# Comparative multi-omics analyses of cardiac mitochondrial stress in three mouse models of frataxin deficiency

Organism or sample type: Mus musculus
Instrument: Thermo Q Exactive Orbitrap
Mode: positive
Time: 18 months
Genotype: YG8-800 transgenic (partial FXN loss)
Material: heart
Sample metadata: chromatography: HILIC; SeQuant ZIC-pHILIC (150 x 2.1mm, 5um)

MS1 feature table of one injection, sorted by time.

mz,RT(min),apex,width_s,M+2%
102.128,15.22,2.4e4,315,-
325.160,15.24,1.1e5,17,-
162.055,15.24,2.7e4,212,-
159.610,15.27,1.0e5,15,-
262.129,15.27,2.6e4,17,-
147.106,15.29,9.5e4,9,-
487.108,15.31,3.8e4,16,-
166.052,15.31,2.7e4,116,-
130.081,15.31,2.5e4,9,-
654.108,15.31,2.5e4,16,-
423.182,15.33,4.0e4,13,-
74.071,15.35,1.0e5,45,-
293.218,15.35,5.4e4,12,-
92.070,15.35,4.5e4,122,-
112.076,15.35,4.4e4,241,-
340.190,15.35,4.3e4,13,-
212.105,15.35,3.7e4,42,-
88.112,15.35,3.6e4,271,-
212.085,15.35,3.6e4,25,-
88.050,15.35,3.5e4,212,-
267.071,15.35,3.4e4,19,-
270.148,15.35,2.7e4,25,-
385.028,15.35,2.5e4,20,-
84.081,15.38,2.6e5,19,-
129.102,15.38,2.2e5,16,-
102.091,15.38,2.0e5,24,-
99.092,15.38,1.1e5,19,-
413.164,15.38,4.9e4,11,-
311.035,15.38,3.7e4,20,-
229.103,15.38,3.6e4,17,-
509.090,15.38,3.2e4,14,-
329.068,15.38,2.8e4,17,-
249.102,15.38,2.7e4,13,-
387.030,15.38,2.6e4,16,-
101.107,15.38,2.5e4,11,-
169.094,15.40,3.3e5,19,-
191.076,15.40,3.2e5,17,-
424.101,15.40,1.4e5,12,-
327.079,15.40,1.1e5,20,-
289.053,15.40,8.4e4,20,-
291.113,15.40,5.1e4,17,-
363.046,15.40,4.7e4,19,-
446.083,15.40,3.8e4,12,-
365.035,15.40,3.3e4,19,-
359.164,15.40,3.2e4,13,-
610.184,15.40,3.1e4,16,-
481.016,15.40,2.9e4,21,-
399.144,15.40,2.5e4,22,-
464.081,15.42,1.8e5,12,-
307.161,15.42,3.3e4,25,-
212.086,15.42,3.3e4,21,-
486.063,15.42,3.0e4,15,-
483.005,15.42,2.7e4,25,-
126.055,15.58,1.4e5,449,-
466.112,15.58,3.0e4,15,-
341.003,15.75,4.5e4,20,-
391.052,15.75,2.8e4,17,-
386.206,15.78,2.3e5,19,-
179.090,15.78,3.3e4,21,-
371.212,15.78,2.7e4,13,-
129.113,15.80,1.1e5,24,-
355.085,15.80,7.9e4,17,-
188.176,15.80,7.1e4,73,-
211.096,15.80,5.0e4,378,-
124.076,15.80,4.1e4,386,-
126.102,15.80,3.3e4,267,-
161.071,15.80,3.2e4,174,-
349.230,15.80,3.1e4,12,-
157.108,15.80,2.9e4,17,-
158.092,15.82,3.7e5,19,-
219.083,15.82,1.9e5,20,-
150.055,15.82,4.1e4,374,-
295.077,15.84,8.8e4,20,-
317.059,15.84,6.8e4,21,-
70.065,15.84,6.7e4,25,-
387.210,15.84,3.8e4,15,-
164.070,15.84,3.1e4,330,-
511.011,15.84,2.7e4,16,-
175.112,15.86,2.5e5,17,-
173.103,15.89,1.4e5,28,-
139.086,15.89,4.4e4,389,-
128.101,15.89,4.2e4,24,-
175.131,15.91,4.5e4,20,-
145.108,15.93,9.6e4,23,-
146.092,15.93,4.4e4,25,-
174.088,15.93,2.8e4,31,-
598.067,15.97,7.0e4,13,-
603.023,16.00,3.3e4,13,-
405.009,16.00,2.6e4,12,-
128.082,16.04,4.7e4,202,-
140.070,16.09,3.4e4,319,-
137.071,16.11,7.5e4,279,-
109.076,16.11,4.6e4,313,-
132.102,16.15,1.8e5,347,-
90.091,16.15,1.2e5,450,-
100.112,16.15,7.2e4,389,-
169.097,16.15,3.0e4,142,-
268.104,16.15,2.7e4,15,-
189.134,16.18,2.6e5,19,-
370.982,16.20,2.8e4,90,-
220.925,16.29,4.8e4,102,-
331.944,16.29,3.6e4,85,-
311.944,16.36,2.6e4,85,-
346.982,16.38,5.3e4,144,-
432.887,16.40,4.1e4,78,-
260.171,16.51,2.5e4,19,-
299.978,16.51,2.5e4,148,-
293.988,16.54,6.3e4,150,-
281.967,16.56,2.6e4,148,-
275.978,16.65,9.2e4,150,-
377.925,16.65,2.5e4,150,-
116.082,16.72,1.7e5,38,-
195.123,16.72,8.2e4,434,-
375.937,16.74,5.3e4,136,-
261.121,16.76,6.7e4,58,-
351.937,16.83,8.8e4,130,-
454.869,16.85,6.6e4,133,-
242.907,16.96,2.5e4,116,-
131.118,17.01,2.5e4,348,-
405.199,17.03,5.2e4,98,-
140.070,17.10,2.8e4,12,-
164.930,17.12,2.4e5,93,-
107.967,17.12,2.7e4,95,-
316.954,17.14,3.0e4,85,-
393.297,17.28,7.7e4,104,-
153.066,17.28,4.2e4,9,-
144.927,17.30,5.3e4,93,-
139.050,17.30,5.1e4,38,-
140.070,17.30,2.5e4,9,-
186.912,17.34,3.9e4,73,-
204.922,17.36,4.1e4,74,-
233.078,17.43,3.0e4,116,-
476.852,17.48,4.1e4,85,-
316.080,17.48,3.1e4,93,-
153.066,17.50,4.3e4,16,-
135.055,17.54,2.8e4,377,-
228.064,17.57,4.8e4,128,-
226.988,17.59,3.1e4,67,-
250.949,17.59,2.7e4,67,-
140.070,17.59,2.4e4,12,-
222.001,17.63,7.8e4,160,-
88.076,17.66,1.3e5,393,-
226.904,17.68,2.7e4,67,-
339.970,17.70,7.5e4,114,-
186.995,17.70,5.8e4,73,-
296.926,17.72,5.6e4,74,-
307.018,17.72,4.1e4,94,-
187.037,17.72,3.9e4,123,-
216.011,17.75,3.0e4,122,-
338.936,17.77,4.3e4,73,-
143.040,17.77,3.1e4,116,-
416.913,17.81,2.8e4,83,-
452.880,17.86,7.1e4,120,-
220.967,17.86,2.5e4,85,-
298.944,17.88,1.4e5,125,-
262.977,17.88,3.5e4,81,-
418.892,17.90,5.5e4,85,-
245.071,17.90,4.6e4,95,-
182.982,17.90,2.6e4,67,-
105.042,17.93,2.6e5,116,-
100.076,17.93,2.0e5,451,-
162.034,17.93,1.2e5,120,-
204.045,17.93,1.2e5,110,-
96.044,17.93,8.6e4,338,-
146.165,17.93,4.5e4,79,-
210.956,17.93,3.1e4,69,-
240.011,17.95,6.6e4,144,-
264.011,17.95,6.1e4,148,-
185.050,17.95,5.0e4,98,-
234.917,17.95,4.8e4,69,-
146.019,17.95,3.4e4,85,-
304.003,17.95,3.1e4,73,-
203.060,17.97,2.0e5,122,-
374.903,17.97,1.4e5,85,-
168.946,17.97,1.1e5,69,-
198.001,17.97,6.6e4,152,-
315.970,17.97,4.5e4,104,-
536.861,17.97,3.5e4,91,-
404.908,17.97,3.0e4,67,-
258.022,17.97,2.6e4,122,-
247.004,18.02,6.6e4,12,-
225.072,18.04,1.5e5,10,-
183.061,18.04,1.3e5,10,-
166.051,18.04,8.9e4,15,-
206.027,18.04,7.7e4,10,-
207.077,18.04,3.3e4,10,-
202.056,18.04,3.0e4,29,-
98.071,18.06,2.2e5,5,-
222.055,18.06,1.9e5,12,-
241.049,18.06,8.5e4,14,-
222.005,18.06,4.7e4,10,-
99.079,18.06,4.0e4,5,-
153.077,18.06,3.3e4,23,-
85.076,18.06,2.9e4,5,-
246.109,18.08,1.0e5,18,-
266.088,18.08,5.9e4,21,-
199.039,18.08,4.6e4,15,-
181.014,18.08,4.5e4,11,-
182.032,18.08,2.6e4,18,-
126.022,18.13,3.9e5,21,4
